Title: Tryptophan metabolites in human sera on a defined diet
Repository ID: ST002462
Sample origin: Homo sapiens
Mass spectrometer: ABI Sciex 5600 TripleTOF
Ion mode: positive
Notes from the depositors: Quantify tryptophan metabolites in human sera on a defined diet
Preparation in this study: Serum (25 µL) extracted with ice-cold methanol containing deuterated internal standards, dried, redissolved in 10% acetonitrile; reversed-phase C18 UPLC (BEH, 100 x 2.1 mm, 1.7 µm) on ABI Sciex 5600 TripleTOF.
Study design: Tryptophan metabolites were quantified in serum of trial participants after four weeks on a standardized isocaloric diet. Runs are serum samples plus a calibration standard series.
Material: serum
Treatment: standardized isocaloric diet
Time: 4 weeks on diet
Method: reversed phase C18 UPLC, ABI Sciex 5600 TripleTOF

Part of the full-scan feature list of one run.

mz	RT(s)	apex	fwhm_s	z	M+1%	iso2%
245.919	400	5.4e1	23	-	-	-
196.932	400	5.0e1	16	-	-	-
114.981	403	3.6e2	11	-	-	-
140.106	403	3.5e2	11	-	-	-
113.068	403	3.5e2	11	-	-	-
301.180	403	3.4e2	11	-	-	-
193.106	403	3.1e2	11	-	-	-
124.098	403	3.0e2	16	-	-	-
231.202	403	2.6e2	11	-	-	-
313.182	403	2.5e2	18	-	-	-
175.995	403	2.5e2	11	-	-	-
173.096	403	2.5e2	23	-	-	-
137.073	403	2.4e2	9	-	-	-
225.982	403	2.1e2	16	-	-	-
341.134	403	1.9e2	18	-	-	-
279.194	403	1.9e2	16	-	-	-
61.012	403	1.8e2	18	-	-	-
98.992	403	1.8e2	23	-	-	-
126.981	403	1.7e2	21	-	-	-
113.043	403	1.6e2	11	-	-	-
269.168	403	1.5e2	7	-	-	-
90.955	403	1.4e2	14	-	-	-
121.113	403	1.2e2	9	-	-	-
234.115	403	1.1e2	28	-	-	-
70.996	403	1.1e2	37	-	-	-
355.106	403	1.1e2	23	-	-	-
184.127	403	1.0e2	14	-	-	-
179.089	403	1.0e2	18	-	-	-
158.098	403	9.4e1	57	-	-	-
152.088	403	9.3e1	16	-	-	-
132.973	403	8.7e1	16	-	-	-
79.005	403	8.3e1	34	-	-	-
207.123	403	8.1e1	44	-	-	-
85.001	403	7.8e1	85	-	-	-
141.994	403	7.2e1	32	-	-	-
83.056	403	6.8e1	60	-	-	-
131.130	403	6.4e1	64	-	-	-
155.086	405	1.9e2	14	-	-	-
165.106	405	8.4e1	28	-	-	-
202.131	405	6.5e1	16	-	-	-
141.082	405	5.1e1	39	-	-	-
143.095	405	4.8e1	62	-	-	-
135.091	405	4.5e1	21	-	-	-
158.133	407	2.8e2	16	-	-	-
153.039	407	2.7e2	9	-	-	-
223.119	407	1.7e2	16	-	-	-
183.120	407	1.3e2	16	-	-	-
221.141	407	1.2e2	28	-	-	-
271.180	407	9.2e1	18	-	-	-
137.110	407	9.2e1	21	-	-	-
200.095	407	6.1e1	21	-	-	-
132.113	407	5.2e1	23	-	-	-
148.948	407	4.4e1	16	-	-	-
241.910	407	4.0e1	18	-	-	-
175.055	410	9.8e1	14	-	-	-
391.335	414	1.0e2	12	-	-	-
243.147	414	9.5e1	12	-	-	-
132.016	414	6.3e1	25	-	-	-
130.133	414	5.8e1	18	-	-	-
111.127	414	5.1e1	30	-	-	-
146.944	414	4.6e1	23	-	-	-
283.148	414	2.6e1	21	-	-	-
129.983	416	4.9e1	39	-	-	-
131.942	416	3.6e1	28	-	-	-
91.018	416	3.2e1	11	-	-	-
60.084	416	2.5e1	25	-	-	-
279.125	419	3.6e2	14	-	-	-
157.982	419	3.5e2	11	-	-	-
203.075	419	3.4e2	11	-	-	-
221.179	419	3.3e2	7	-	-	-
194.137	419	3.3e2	23	-	-	-
117.968	419	3.1e2	11	-	-	-
99.975	419	3.1e2	9	-	-	-
140.082	419	3.0e2	34	-	-	-
369.394	419	2.6e2	16	-	-	-
139.125	419	2.5e2	9	-	-	-
199.115	419	2.5e2	18	-	-	-
94.972	419	2.4e2	11	-	-	-
129.065	419	2.4e2	11	-	-	-
279.189	419	2.4e2	7	-	-	-
135.958	419	2.3e2	14	-	-	-
130.097	419	2.3e2	14	-	-	-
169.109	419	2.0e2	18	-	-	-
138.065	419	2.0e2	14	-	-	-
156.118	419	2.0e2	14	-	-	-
119.098	419	1.9e2	11	-	-	-
371.145	419	1.9e2	16	-	-	-
186.005	419	1.8e2	9	-	-	-
172.994	419	1.7e2	9	-	-	-
279.150	419	1.7e2	16	-	-	-
262.888	419	1.6e2	18	-	-	-
101.948	419	1.5e2	14	-	-	-
133.942	419	1.5e2	14	-	-	-
128.080	419	1.5e2	11	-	-	-
151.090	419	1.4e2	11	-	-	-
118.948	419	1.4e2	9	-	-	-
191.956	419	1.4e2	14	-	-	-
115.949	419	1.4e2	11	-	-	-
145.968	419	1.4e2	25	-	-	-
160.150	419	1.4e2	7	-	-	-
